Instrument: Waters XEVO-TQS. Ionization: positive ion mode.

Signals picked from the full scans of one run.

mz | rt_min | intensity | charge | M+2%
83.217 | 5.56 | 3.4e6 | - | -
99.932 | 5.56 | 3.3e6 | - | -
375.917 | 5.58 | 3.9e6 | - | -
109.218 | 5.60 | 7.2e6 | - | -
70.153 | 5.60 | 4.2e6 | - | -
376.429 | 5.60 | 3.9e6 | - | -
280.258 | 5.60 | 3.3e6 | - | -
136.755 | 5.61 | 4.9e6 | - | -
123.115 | 5.61 | 3.8e6 | - | -
354.980 | 5.61 | 3.4e6 | - | -
109.282 | 5.63 | 5.4e6 | - | -
137.011 | 5.63 | 5.2e6 | - | -
136.691 | 5.63 | 4.4e6 | - | -
279.745 | 5.63 | 4.2e6 | - | -
326.871 | 5.63 | 4.0e6 | - | -
108.642 | 5.63 | 3.9e6 | - | -
258.871 | 5.63 | 3.1e6 | - | -
108.706 | 5.65 | 5.1e6 | - | -
56.063 | 5.65 | 3.6e6 | - | -
295.113 | 5.65 | 3.3e6 | - | -
164.804 | 5.66 | 3.5e6 | - | -
136.947 | 5.68 | 4.6e6 | - | -
376.301 | 5.68 | 3.9e6 | - | -
376.173 | 5.68 | 3.5e6 | - | -
279.681 | 5.68 | 3.5e6 | - | -
376.813 | 5.68 | 3.4e6 | - | -
99.868 | 5.68 | 3.4e6 | - | -
56.255 | 5.68 | 3.3e6 | - | -
108.962 | 5.70 | 5.8e6 | - | -
137.204 | 5.70 | 5.7e6 | - | -
136.627 | 5.70 | 4.2e6 | - | -
136.883 | 5.71 | 5.3e6 | - | -
137.332 | 5.71 | 4.5e6 | - | -
56.127 | 5.71 | 4.4e6 | - | -
55.935 | 5.71 | 3.7e6 | - | -
148.730 | 5.71 | 3.6e6 | - | -
375.981 | 5.71 | 3.4e6 | - | -
164.932 | 5.71 | 3.4e6 | - | -
165.124 | 5.71 | 3.3e6 | - | -
376.942 | 5.71 | 3.3e6 | - | -
109.026 | 5.73 | 5.8e6 | - | -
109.346 | 5.73 | 5.1e6 | - | -
137.075 | 5.73 | 4.8e6 | - | -
108.770 | 5.73 | 4.6e6 | - | -
97.371 | 5.73 | 3.7e6 | - | -
164.996 | 5.73 | 3.2e6 | - | -
136.819 | 5.75 | 5.8e6 | - | -
96.858 | 5.75 | 5.2e6 | - | -
152.060 | 5.75 | 4.3e6 | - | -
280.129 | 5.75 | 4.1e6 | - | -
181.005 | 5.75 | 3.6e6 | - | -
260.984 | 5.75 | 3.3e6 | - | -
148.987 | 5.75 | 3.3e6 | - | -
137.139 | 5.76 | 5.8e6 | - | -
108.834 | 5.76 | 5.2e6 | - | -
371.115 | 5.76 | 3.6e6 | - | -
55.807 | 5.76 | 3.5e6 | - | -
56.191 | 5.76 | 3.4e6 | - | -
133.169 | 5.76 | 3.2e6 | - | -
109.154 | 5.78 | 8.0e6 | - | -
111.908 | 5.78 | 4.8e6 | - | -
122.987 | 5.78 | 4.3e6 | - | -
133.041 | 5.78 | 3.3e6 | - | -
132.785 | 5.78 | 3.2e6 | - | -
233.258 | 5.78 | 3.2e6 | - | -
112.164 | 5.80 | 4.8e6 | - | -
70.153 | 5.80 | 4.8e6 | - | -
371.051 | 5.80 | 3.9e6 | - | -
112.228 | 5.80 | 3.4e6 | - | -
370.987 | 5.81 | 4.2e6 | - | -
149.179 | 5.81 | 3.7e6 | - | -
295.177 | 5.81 | 3.6e6 | - | -
69.768 | 5.81 | 3.6e6 | - | -
119.272 | 5.81 | 3.4e6 | - | -
152.637 | 5.83 | 4.9e6 | - | -
370.795 | 5.83 | 3.2e6 | - | -
56.255 | 5.83 | 3.2e6 | - | -
152.253 | 5.85 | 4.5e6 | - | -
118.760 | 5.85 | 3.4e6 | - | -
233.194 | 5.85 | 3.4e6 | - | -
371.243 | 5.85 | 3.3e6 | - | -
371.179 | 5.87 | 4.2e6 | - | -
258.935 | 5.87 | 3.6e6 | - | -
60.290 | 5.87 | 3.2e6 | - | -
193.044 | 5.87 | 3.2e6 | - | -
152.701 | 5.88 | 5.6e6 | - | -
280.001 | 5.88 | 4.3e6 | - | -
153.469 | 5.88 | 3.7e6 | - | -
294.921 | 5.88 | 3.6e6 | - | -
164.932 | 5.88 | 3.5e6 | - | -
55.999 | 5.88 | 3.4e6 | - | -
153.021 | 5.90 | 6.7e6 | - | -
109.090 | 5.90 | 6.1e6 | - | -
112.100 | 5.90 | 4.6e6 | - | -
111.972 | 5.90 | 3.8e6 | - | -
119.208 | 5.90 | 3.6e6 | - | -
280.193 | 5.90 | 3.5e6 | - | -
326.679 | 5.90 | 3.4e6 | - | -
218.978 | 5.92 | 3.9e6 | - | -
132.913 | 5.92 | 3.7e6 | - | -
